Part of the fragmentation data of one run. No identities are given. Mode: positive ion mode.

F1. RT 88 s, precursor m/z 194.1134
above 25% of base peak at m/z 135.0446, 107.0493.
5-25% at m/z 178.0600, 169.0736, 168.9181, 162.8954, 149.9603, 138.9647, 135.0004, 124.0413, 108.9931, 76.9324.
below 5% at m/z 170.9414, 170.9145, 137.0509, 136.1682, 136.0626, 113.8604, 108.0509.

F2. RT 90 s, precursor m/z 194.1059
above 25% of base peak at m/z 135.0453, 107.0486.
5-25% at m/z 184.9413, 174.9928, 170.9448, 170.9129, 168.9249, 166.9444, 162.8946, 136.0441, 130.9701, 123.0906, 122.0399, 119.0512, 116.9048, 115.0067, 109.9295, 105.0706, 101.9528, 98.0618, 97.9691, 82.9571.

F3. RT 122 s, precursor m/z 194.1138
above 25% of base peak at m/z 194.1163, 135.0452, 107.0506.
5-25% at m/z 188.9231, 184.0253, 180.9132, 172.9484, 151.9375, 136.0435, 134.0677, 127.0582, 124.0647, 115.0517, 105.0730, 100.0253, 91.0574, 80.9466.
below 5% at m/z 97.9915.

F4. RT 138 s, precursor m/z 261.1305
above 25% of base peak at m/z 261.1318.
5-25% at m/z 251.1201, 240.8702, 236.9821, 219.0590, 205.0804, 199.9853, 185.8631, 175.0745, 174.9020, 170.9439, 165.0001, 156.9800, 144.9994, 142.9109, 139.0094, 136.0824, 127.8856, 84.9592.

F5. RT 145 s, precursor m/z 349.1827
above 25% of base peak at m/z 349.1860.
5-25% at m/z 309.8927, 296.8941, 294.9868, 286.1155, 263.9239, 243.9203, 238.9829, 227.9997, 226.1543, 224.9751, 205.0178, 192.9545, 151.9854, 139.0542, 139.0195, 130.0970, 129.1013, 105.0709, 96.0455, 87.0995, 81.0698.

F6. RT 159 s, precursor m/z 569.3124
above 25% of base peak at m/z 569.3138.
5-25% at m/z 541.7372, 461.8060, 403.1454, 394.9728, 388.9142, 374.7890, 373.0587, 369.1865, 356.8958, 340.8607, 323.0284, 315.7583, 298.9742, 286.9261, 254.1568, 233.0599, 230.1193, 220.9309, 196.9125, 129.1085, 84.0810.

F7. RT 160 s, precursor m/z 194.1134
above 25% of base peak at m/z 136.0505, 135.0448, 107.0494.
5-25% at m/z 190.9588, 180.9092, 174.0857, 170.9101, 168.9444, 158.9852, 154.0823, 149.0842, 146.9297, 126.1154, 117.0019, 109.9276, 106.0674, 101.9492, 92.9639, 91.0531, 90.9032, 79.0507.

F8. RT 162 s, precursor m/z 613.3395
above 25% of base peak at m/z 613.3442.
5-25% at m/z 574.8079, 525.7952, 500.7418, 491.0093, 444.1408, 442.9389, 439.7672, 431.0188, 423.9234, 402.9254, 391.1604, 384.8391, 367.0756, 356.9420, 345.3842, 330.0420, 260.9022, 250.8427, 202.0192, 157.0820, 80.9479.

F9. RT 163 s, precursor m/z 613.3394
above 25% of base peak at m/z 613.3420.
5-25% at m/z 609.8450, 594.1089, 560.8237, 553.7548, 537.7785, 485.8001, 442.8640, 422.8607, 416.8106, 404.8403, 401.0309, 395.0095, 376.9223, 359.2554, 340.8358, 336.8608, 334.0331, 320.1729, 310.9750, 266.9056, 166.0923.

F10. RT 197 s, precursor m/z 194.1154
above 25% of base peak at m/z 135.0447, 107.0481.
5-25% at m/z 178.0480, 173.0534, 171.0146, 152.9643, 150.0481, 136.0495, 134.9196, 121.0769, 118.0329, 112.9881, 103.0559, 98.0581, 90.9043, 85.9617, 84.9582, 76.9260.
below 5% at m/z 107.1453.

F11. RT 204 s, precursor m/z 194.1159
above 25% of base peak at m/z 135.0455, 107.0491.
5-25% at m/z 194.1148, 180.9092, 153.0244, 150.9304, 136.9288, 132.9319, 128.9872, 119.9608, 116.9460, 110.9739, 108.0526, 98.9749, 91.0539, 90.9018.
below 5% at m/z 179.0100.

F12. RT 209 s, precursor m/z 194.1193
above 25% of base peak at m/z 135.0444, 107.0480.
5-25% at m/z 179.9662, 168.8628, 165.0022, 164.1072, 162.0550, 154.1171, 147.0366, 146.0615, 142.8926, 136.9296, 136.0441, 133.0677, 132.9793, 130.9103, 117.0021, 113.9100, 109.9289, 108.0545, 102.9886, 83.9737.

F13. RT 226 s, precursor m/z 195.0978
above 25% of base peak at m/z 135.0439, 107.0477.
5-25% at m/z 188.9619, 169.0171, 141.1368, 139.0763, 137.1047, 136.9285, 136.0459.
below 5% at m/z 135.9468, 116.9667.

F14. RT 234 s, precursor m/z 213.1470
above 25% of base peak at m/z 84.9592.
5-25% at m/z 195.0167, 187.1085, 167.9555, 166.9110, 166.1264, 146.9041, 144.0016, 142.0754, 140.9129, 140.1123, 138.1272, 135.9632, 131.9312, 96.9289, 92.9029, 90.9010.

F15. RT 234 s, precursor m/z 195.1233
above 25% of base peak at m/z 135.0435, 108.0521, 107.0492.
5-25% at m/z 188.9704, 149.0453, 145.0238, 144.9112, 136.0517, 134.8841, 133.9691, 132.9794, 131.9707, 126.0428, 109.0307, 95.0488, 91.0542, 86.9496.
below 5% at m/z 143.0030.

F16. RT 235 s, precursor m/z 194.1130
above 25% of base peak at m/z 135.0445, 107.0494.
5-25% at m/z 194.1134, 186.9386, 170.9646, 168.9443, 137.1037, 121.0530, 106.9672, 80.9934.
below 5% at m/z 164.9208, 148.9597, 108.0527, 96.9965.

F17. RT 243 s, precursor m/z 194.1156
above 25% of base peak at m/z 135.0442, 107.0498.
5-25% at m/z 194.1171, 139.0064, 136.9789, 123.0884, 118.9192, 83.9301, 81.9590.

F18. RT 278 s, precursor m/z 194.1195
above 25% of base peak at m/z 135.0454, 107.0491.
5-25% at m/z 147.0547, 136.0500, 108.0527, 98.9742, 77.0372.
below 5% at m/z 174.8872, 170.9613, 154.9992, 154.9658, 151.9687, 151.9338, 134.0956, 130.0536, 126.9662, 118.9101, 97.9955, 92.9394.

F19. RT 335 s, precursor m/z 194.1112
above 25% of base peak at m/z 135.0451, 107.0487.
5-25% at m/z 178.9216, 153.0718, 122.0326, 110.0683, 105.0427.
below 5% at m/z 119.9391.

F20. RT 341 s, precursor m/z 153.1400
above 25% of base peak at m/z 153.1397.
5-25% at m/z 134.0966, 125.1070, 123.0101, 122.0614, 112.0941, 111.0907, 108.0813, 106.0205, 105.9942, 101.9492, 98.0825, 96.0821, 81.0702.
below 5% at m/z 114.0635.

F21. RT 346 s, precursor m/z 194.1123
above 25% of base peak at m/z 135.0446, 107.0486.
5-25% at m/z 178.0751, 151.1228, 141.0250, 136.0464, 84.9608, 80.9538, 77.0357.
below 5% at m/z 185.0529, 153.1362, 134.0099.

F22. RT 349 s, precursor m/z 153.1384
above 25% of base peak at m/z 153.1403.
5-25% at m/z 125.1050, 112.0993, 109.0733, 96.0819.
below 5% at m/z 85.0419.

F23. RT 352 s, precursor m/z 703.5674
above 25% of base peak at m/z 184.0745.
5-25% at m/z 700.6151, 587.0021, 556.9656, 538.8920, 522.7562, 495.0193, 482.7997, 454.7872, 432.9026, 428.7527, 337.1023, 263.1308, 250.8958, 238.9304, 226.9601, 158.9633, 153.0286, 148.0660, 140.0680, 132.9970, 124.9960.

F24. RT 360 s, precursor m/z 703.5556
above 25% of base peak at m/z 184.0729.
5-25% at m/z 644.0399, 644.0172, 634.9176, 579.1370, 512.1732, 482.9911, 466.8293, 446.9453, 436.8519, 430.9350, 409.1884, 388.8757, 360.8814, 337.0789, 308.8463, 244.9025, 226.9510, 216.9195, 164.9306, 158.9645, 138.9167.

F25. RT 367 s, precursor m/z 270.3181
above 25% of base peak at m/z 270.3161.
5-25% at m/z 256.2621, 248.0113, 215.0666, 213.0977, 189.1154, 186.2248, 183.1342, 177.0049, 159.0457, 157.1033, 115.9659, 107.0840, 81.0697.
below 5% at m/z 187.2187.

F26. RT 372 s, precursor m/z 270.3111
above 25% of base peak at m/z 186.2227.
5-25% at m/z 242.1114, 233.0859, 211.0377, 201.8508, 190.9392, 188.9619, 179.0833, 109.1060, 90.0535, 84.9558.

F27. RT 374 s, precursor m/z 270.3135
above 25% of base peak at m/z 270.3160.
5-25% at m/z 249.0170, 226.2572, 190.1092, 186.2227, 105.0778.
below 5% at m/z 254.2455, 187.0985, 170.0937, 116.1405, 107.0817.

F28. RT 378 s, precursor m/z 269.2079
above 25% of base peak at m/z 186.2223.
5-25% at m/z 211.0288, 142.8993, 95.0486, 93.0676.

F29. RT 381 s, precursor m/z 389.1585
above 25% of base peak at m/z 323.0689, 287.0554, 247.0468, 229.0362, 211.0259.
5-25% at m/z 387.2496, 365.0466, 325.0511, 324.0717, 307.0643, 307.0384, 306.0612, 305.0654, 288.0580, 271.0797, 248.0500, 231.0264, 190.9739, 171.0493, 144.9934, 92.0595, 91.0553.

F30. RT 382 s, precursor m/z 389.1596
above 25% of base peak at m/z 323.0788, 305.0675, 288.0567, 287.0577, 247.0453, 229.0347, 211.0233, 91.0545.
5-25% at m/z 355.1442, 325.0771, 324.0853, 308.0804, 307.0666, 290.0699, 269.0475, 249.0418, 248.0422, 230.0382, 212.0258, 202.0111, 109.1024, 92.0582.

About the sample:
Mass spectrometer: maXis
Method: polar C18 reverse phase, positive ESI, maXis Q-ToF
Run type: blank
Project: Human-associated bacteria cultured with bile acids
